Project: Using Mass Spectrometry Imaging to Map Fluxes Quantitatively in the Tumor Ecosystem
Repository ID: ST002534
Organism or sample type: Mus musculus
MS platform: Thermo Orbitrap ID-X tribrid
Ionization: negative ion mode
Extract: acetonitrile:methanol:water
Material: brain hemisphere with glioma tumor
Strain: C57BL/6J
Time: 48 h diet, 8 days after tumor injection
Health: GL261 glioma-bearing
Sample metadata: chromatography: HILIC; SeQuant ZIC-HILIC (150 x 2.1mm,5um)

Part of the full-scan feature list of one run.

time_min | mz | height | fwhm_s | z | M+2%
15.72 | 173.495 | 5.2e3 | 32 | - | -
15.72 | 99.926 | 3.9e3 | 12 | - | -
15.72 | 118.009 | 2.1e3 | 20 | - | -
15.76 | 78.958 | 3.3e4 | 16 | - | -
15.76 | 350.914 | 3.5e3 | 32 | - | -
15.76 | 216.922 | 2.9e3 | 20 | - | -
15.79 | 96.970 | 2.6e3 | 8 | - | -
15.79 | 74.991 | 2.3e3 | 28 | - | -
15.82 | 90.971 | 5.8e3 | 24 | - | -
15.82 | 91.021 | 5.0e3 | 14 | - | -
15.82 | 75.962 | 4.8e3 | 8 | - | -
15.82 | 91.040 | 4.6e3 | 8 | - | -
15.82 | 157.949 | 4.6e3 | 16 | - | -
15.82 | 114.936 | 2.7e3 | 24 | - | -
15.86 | 312.901 | 9.3e3 | 121 | - | -
15.92 | 94.980 | 2.9e4 | 8 | - | -
15.92 | 133.014 | 7.9e3 | 16 | - | -
15.96 | 144.975 | 6.4e3 | 10 | - | -
15.96 | 134.047 | 5.4e3 | 28 | - | -
15.96 | 162.960 | 2.2e3 | 10 | - | -
